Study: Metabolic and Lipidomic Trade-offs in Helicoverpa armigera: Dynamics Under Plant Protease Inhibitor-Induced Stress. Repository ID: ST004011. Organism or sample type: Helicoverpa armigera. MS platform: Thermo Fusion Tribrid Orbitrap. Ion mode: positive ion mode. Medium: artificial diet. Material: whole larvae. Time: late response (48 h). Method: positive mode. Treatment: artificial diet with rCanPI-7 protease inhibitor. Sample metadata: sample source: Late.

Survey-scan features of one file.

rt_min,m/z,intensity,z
0.67,320.1582,5.1e4,-
0.67,471.2781,4.7e4,-
0.67,357.2376,4.3e4,-
0.70,281.1046,2.4e5,1
0.70,259.9832,1.8e5,-
0.70,312.1896,1.3e5,-
0.70,376.2204,1.2e5,-
0.70,331.1265,1.1e5,-
0.70,274.2106,1.1e5,-
0.70,531.3065,8.0e4,-
0.70,313.0661,7.0e4,-
0.70,303.0842,6.5e4,-
0.70,342.2000,6.2e4,-
0.70,406.0514,5.9e4,-
0.70,279.1683,5.7e4,-
0.70,378.2121,5.5e4,-
0.70,269.1240,4.3e4,-
0.73,387.1389,8.2e5,1
0.73,554.2512,7.0e5,1
0.73,349.1598,4.2e5,-
0.73,328.2306,3.4e5,-
0.73,305.1339,3.0e5,-
0.73,300.1914,2.1e5,-
0.73,592.2071,2.0e5,1
0.73,531.2533,2.0e5,1
0.73,647.3894,1.9e5,1
0.73,584.3158,1.8e5,1
0.73,299.2530,1.7e5,-
0.73,311.2042,1.6e5,-
0.73,570.3373,1.6e5,1
0.73,267.1783,1.5e5,-
0.73,631.3582,1.4e5,-
0.73,345.1286,1.4e5,-
0.73,366.2102,1.4e5,-
0.73,669.3157,9.9e4,-
0.73,622.2732,9.5e4,1
0.73,373.1957,6.4e4,-
0.73,285.0738,5.5e4,-
0.73,517.2044,5.4e4,-
0.73,364.1951,5.4e4,-
0.73,389.2731,4.1e4,-
0.76,516.2955,9.4e5,1
0.76,383.1804,4.4e5,1
0.76,498.2851,3.8e5,-
0.76,566.3052,3.1e5,1
0.76,479.2486,2.6e5,1
0.76,311.1233,2.4e5,-
0.76,466.2879,1.8e5,-
0.76,604.2609,1.2e5,-
0.76,371.1440,1.2e5,-
0.76,405.0924,1.2e5,-
0.76,448.2889,1.1e5,-
0.76,459.3035,1.0e5,-
0.76,462.2642,9.1e4,-
0.76,327.2143,8.4e4,-
0.76,538.2772,8.2e4,-
0.76,329.1338,7.3e4,-
0.76,510.3241,6.6e4,-
0.76,393.2007,6.6e4,-
0.76,309.1077,6.5e4,-
0.76,415.1700,6.3e4,-
0.76,413.1544,6.0e4,-
0.76,389.1696,5.9e4,-
0.76,255.1572,5.9e4,-
0.76,582.3002,5.4e4,-
0.76,270.1680,4.7e4,-
0.76,316.2096,4.5e4,-
0.76,367.2065,4.3e4,-
0.79,441.2929,7.2e5,1
0.79,412.2430,5.7e5,1
0.79,367.1368,3.7e5,-
0.79,309.2038,2.7e5,-
0.79,313.1389,2.6e5,-
0.79,943.5203,2.1e5,1
0.79,464.2975,2.0e5,1
0.79,548.2948,1.7e5,1
0.79,320.2156,1.1e5,-
0.79,699.3606,1.0e5,-
0.79,481.3239,8.6e4,-
0.79,288.1784,8.2e4,-
0.79,387.2115,8.1e4,-
0.79,356.2770,7.5e4,-
0.79,257.1729,7.2e4,-
0.79,382.2561,6.7e4,-
0.79,337.1387,6.7e4,-
0.79,457.2166,6.4e4,-
0.79,341.1337,6.3e4,-
0.79,389.1187,5.9e4,-
0.79,548.2351,5.9e4,-
0.79,410.2274,5.8e4,-
0.79,439.2773,5.3e4,-
0.79,325.1985,5.2e4,-
0.79,256.1889,5.1e4,-
0.79,397.1595,4.9e4,-
0.82,606.2765,7.0e5,1
0.82,510.2792,5.4e5,1
0.82,443.2376,4.4e5,1
0.82,328.2224,2.3e5,-
0.82,344.2096,2.1e5,1
0.82,395.2165,2.1e5,1
0.82,308.2198,1.8e5,1
0.82,526.2741,1.4e5,-
0.82,381.1647,1.2e5,-
0.82,222.0276,1.0e5,-
0.82,422.3083,8.4e4,-
0.82,285.1075,8.2e4,-
0.82,269.1729,7.0e4,-
0.82,341.1701,6.3e4,-
0.82,373.2670,4.4e4,-
0.85,508.2637,2.7e5,1
0.85,385.1960,2.1e5,-
0.85,334.2928,1.3e5,-
0.85,462.3394,1.1e5,-
0.85,398.2874,9.9e4,-
0.85,446.3081,5.7e4,-
0.85,519.2200,4.4e4,-
0.88,554.3416,1.1e6,1
0.88,365.1699,8.1e5,1
0.88,588.2660,7.7e5,1
0.88,481.2641,7.2e5,1
0.88,552.2665,4.1e5,1
0.88,405.2720,4.0e5,1
0.88,291.1933,3.0e5,1
0.88,592.2980,2.9e5,1
0.88,399.2825,2.6e5,1
0.88,458.3445,2.4e5,1
0.88,397.1960,2.0e5,-
0.88,395.1803,1.9e5,1
0.88,297.1441,1.8e5,-
0.88,490.2531,1.7e5,-
0.88,570.2554,1.4e5,-
0.88,590.3014,1.4e5,1
0.88,407.1567,1.3e5,-
0.88,538.2563,1.3e5,-
0.88,513.2426,1.2e5,-
0.88,363.1543,1.1e5,-
0.88,427.2635,1.1e5,-
0.88,474.2582,1.1e5,-
0.88,268.2226,1.1e5,-
0.88,516.3051,1.1e5,-
0.88,439.2063,1.0e5,-
0.88,344.2407,9.7e4,-
0.88,269.0789,9.3e4,-
0.88,402.2822,8.9e4,-
0.88,466.1724,8.8e4,-
0.88,302.1939,8.4e4,-
0.88,391.1831,8.2e4,-
0.88,339.1543,8.1e4,-
0.88,399.2117,8.0e4,-
0.88,307.1882,7.8e4,-
0.88,456.3289,7.4e4,-
0.88,480.3035,6.8e4,-
0.88,536.2587,6.6e4,-
0.88,520.2636,6.5e4,-
0.88,411.1751,6.5e4,-
0.88,512.2948,6.2e4,-
0.88,312.2488,6.1e4,-
0.88,401.1549,6.0e4,-
0.88,598.3769,5.7e4,-
0.88,413.1909,5.7e4,-
0.88,449.1458,5.5e4,-
0.88,430.2774,5.4e4,-
0.88,347.2404,5.3e4,-
0.88,455.2009,5.3e4,-
0.88,534.2776,5.3e4,-
0.88,448.3233,5.2e4,-
0.88,369.2220,5.2e4,-
0.88,421.2663,4.8e4,-
0.88,437.2381,4.3e4,-
0.91,297.2402,9.9e5,1
0.91,463.2537,9.8e5,1
0.91,358.2252,9.3e5,1
0.91,371.2167,9.3e5,1
0.91,483.3395,7.9e5,1
0.91,448.3026,7.2e5,1
0.91,430.2921,5.8e5,1
0.91,532.2999,5.6e5,1
0.91,517.3271,3.8e5,1
0.91,311.2194,3.7e5,1
0.91,295.1285,3.6e5,1
0.91,275.1986,3.5e5,-
0.91,465.2906,3.4e5,1
0.91,536.2928,3.1e5,-
0.91,504.2687,2.9e5,1
0.91,482.2903,2.3e5,1
0.91,464.2796,1.9e5,-
0.91,288.2512,1.9e5,-
0.91,572.2917,1.8e5,1
0.91,333.2611,1.8e5,1
0.91,412.2817,1.8e5,-
0.91,329.2298,1.6e5,-
0.91,347.1594,1.3e5,-
0.91,346.2564,1.2e5,-
0.91,281.1701,1.1e5,-
0.91,621.3813,1.0e5,-
0.91,492.3134,9.8e4,-
0.91,306.2041,9.6e4,-
0.91,649.3779,9.1e4,-
0.91,261.2195,9.1e4,-
0.91,576.3241,8.4e4,-
0.91,501.2094,7.8e4,-
0.91,941.5045,7.7e4,-
0.91,554.2818,7.5e4,-
0.91,510.3157,7.1e4,-
0.91,273.1829,6.8e4,-
0.91,538.3087,6.5e4,-
0.91,671.3617,5.9e4,-
0.91,310.2070,5.8e4,-
0.91,283.1883,5.6e4,-
0.91,289.1778,5.6e4,-
0.91,384.2718,5.1e4,-
0.91,306.2616,5.1e4,-
0.91,363.2981,5.0e4,-
0.91,327.1545,5.0e4,-
0.91,446.2729,4.6e4,-
0.91,257.1881,4.4e4,-
0.91,522.3153,4.3e4,-
0.91,339.2140,4.3e4,-
0.91,566.3414,4.2e4,-
0.94,313.2351,1.0e6,1
0.94,315.2507,4.7e5,1
0.94,401.2982,4.5e5,1
0.94,355.2429,4.4e5,1
0.94,351.2116,4.1e5,1
0.94,269.1131,2.7e5,-
0.94,515.2583,2.5e5,-
0.94,441.1280,2.0e5,1
0.94,488.2949,2.0e5,1
0.94,253.1392,1.9e5,-
0.94,369.1672,1.9e5,-
0.94,280.2331,1.8e5,-
0.94,502.2403,1.7e5,1
0.94,379.2565,1.7e5,-
0.94,424.3030,1.5e5,-
0.94,433.2386,1.4e5,-
0.94,349.1960,1.4e5,-
0.94,393.1646,1.3e5,-
0.94,508.2998,1.0e5,-
0.94,323.1596,8.4e4,-
0.94,522.2824,7.4e4,-
0.94,279.1543,6.9e4,-
0.94,722.4197,6.5e4,-
0.94,467.2009,5.9e4,-
0.94,358.2563,5.8e4,-
0.97,475.2771,6.3e5,-
0.97,260.2566,4.8e5,-
0.97,477.3026,3.0e5,1
0.97,409.1594,3.0e5,1
0.97,494.3291,2.5e5,-
0.97,394.2328,2.4e5,-
0.97,349.1750,2.1e5,-
0.97,267.1207,2.0e5,-
0.97,331.2455,1.9e5,-
0.97,431.2147,1.8e5,-
0.97,499.2846,1.7e5,-
0.97,281.1000,1.6e5,-
0.97,580.3564,1.2e5,-
0.97,409.2322,9.5e4,-
0.97,356.1446,8.8e4,-
0.97,372.2716,5.2e4,-
0.97,371.2520,4.7e4,-
0.97,465.1403,4.7e4,-
0.97,480.3287,4.1e4,-
1.00,574.3073,6.4e5,1
1.00,293.2089,6.3e5,1
1.00,556.3572,3.4e5,1
1.00,318.1889,3.2e5,-
1.00,370.3290,2.6e5,-
1.00,408.3080,2.4e5,-
1.00,258.2773,2.2e5,-
1.00,351.2503,2.1e5,-
1.00,412.3029,1.7e5,-
1.00,460.3603,1.4e5,-
1.00,461.2381,1.3e5,-
1.00,352.1941,1.2e5,-
1.00,706.4246,1.1e5,-
1.00,396.2484,1.1e5,-
1.00,338.2666,1.0e5,-
1.00,267.1935,1.0e5,-
1.00,446.2638,8.9e4,-
1.00,394.2926,8.1e4,-
1.00,578.3404,7.8e4,-
1.00,514.2506,7.6e4,-
1.00,276.2018,7.0e4,-
1.00,377.1698,6.7e4,-
1.00,784.5801,6.3e4,-
1.00,532.2403,4.6e4,-
1.00,381.2223,4.5e4,-
1.00,425.2482,4.2e4,-
1.03,476.2735,9.9e5,1
1.03,445.3242,8.5e5,1
1.03,383.2168,7.6e5,1
1.03,423.2825,7.4e5,1
1.03,425.2271,6.2e5,1
1.03,348.3084,6.2e5,-
1.03,381.2012,6.0e5,-
1.03,432.2352,5.1e5,-
1.03,465.0238,4.5e5,-
1.03,379.1855,3.8e5,1
1.03,414.2125,3.6e5,-
1.03,441.2219,2.5e5,-
1.03,467.0209,2.0e5,-
1.03,372.2871,1.4e5,-
1.03,445.2644,1.3e5,-
1.03,467.3063,1.1e5,-
1.03,380.2746,6.8e4,-
1.03,397.2670,5.9e4,-
1.03,467.2976,4.7e4,-
1.06,362.3240,9.2e5,1
1.06,356.2535,3.3e5,-
1.06,421.3145,1.4e5,-
1.06,427.0679,8.7e4,-
1.09,649.5221,6.8e5,1
1.09,275.6237,4.1e5,-
1.09,272.9309,4.0e5,-
1.09,277.2790,2.1e5,-
1.09,362.2875,2.1e5,-
1.09,414.2823,2.0e5,1
1.09,419.2377,1.4e5,-
1.09,465.2694,1.3e5,-
1.09,404.2978,8.5e4,-
1.09,533.8389,5.2e4,-
1.12,453.1644,8.5e5,1
1.12,340.2798,7.9e5,1
1.12,274.2861,5.8e5,1
1.12,275.2660,5.5e5,-
1.12,274.2884,4.2e5,1
1.12,274.2569,4.2e5,-
1.12,397.2558,2.0e5,-
1.12,318.3090,1.8e5,-
1.12,688.4741,1.8e5,-
1.12,476.3188,1.2e5,-
1.12,382.2043,1.2e5,-
1.12,894.5282,1.0e5,-
1.12,376.2670,9.3e4,-
1.12,437.1904,8.5e4,-
1.15,435.2114,8.5e5,1
1.15,427.2429,3.8e5,1
1.15,274.2911,3.8e5,-
1.15,274.2479,3.6e5,-
1.15,274.2992,3.6e5,-
1.15,371.2765,3.3e5,-
1.15,341.1936,3.0e5,-
1.15,503.3085,3.0e5,1
1.15,372.3448,1.4e5,-
1.15,460.2664,1.2e5,-
1.15,198.2203,9.7e4,-
1.15,332.2771,9.6e4,-
1.15,644.4482,9.0e4,-
1.15,489.3111,8.9e4,-
1.15,285.1317,8.2e4,-
1.15,892.5131,5.9e4,-
1.15,386.2874,5.9e4,-
1.18,334.2928,4.1e5,-
1.18,411.2688,3.5e5,1
1.18,409.2533,3.0e5,1
1.18,494.2845,3.0e5,1
1.18,274.2504,1.6e5,-
1.18,369.2603,1.6e5,-
1.18,442.3498,1.4e5,-
1.18,482.3082,9.0e4,-
1.18,385.2324,8.9e4,-
1.21,450.3184,9.9e5,1
1.21,432.3080,4.1e5,-
1.21,414.2974,2.7e5,-
1.21,440.3342,2.3e5,1
1.21,359.1803,1.8e5,-
1.21,423.2115,1.5e5,-
1.21,363.2117,1.3e5,-
1.21,616.4296,1.3e5,-
1.21,305.2092,1.3e5,-
1.21,660.4560,9.0e4,-
1.21,309.2042,6.7e4,-
1.24,387.1904,8.9e5,1
1.24,329.2412,6.6e5,1
1.24,373.2712,4.2e5,-
1.24,425.1463,3.5e5,-
1.24,355.2609,2.4e5,-
1.24,475.2901,2.1e5,-
1.24,343.2930,2.0e5,-
1.24,409.1722,1.7e5,-
1.24,440.2743,1.6e5,-
1.24,636.3104,1.2e5,-
1.24,407.2376,9.9e4,-
1.24,391.2817,9.8e4,-
1.24,381.2221,9.4e4,-
1.24,351.2229,9.4e4,-
1.24,432.2482,9.2e4,-
1.24,641.2660,9.1e4,-
1.24,576.3033,8.1e4,-
1.24,490.2898,6.7e4,-
1.24,561.3326,6.6e4,-
1.24,552.8283,5.8e4,-
1.24,655.2219,5.0e4,-
1.24,365.1700,4.6e4,-
1.24,487.2633,4.1e4,-
1.27,554.3418,9.7e5,1
1.27,254.2461,9.7e5,1
1.27,367.2429,4.3e5,1
1.27,612.3107,3.7e5,1
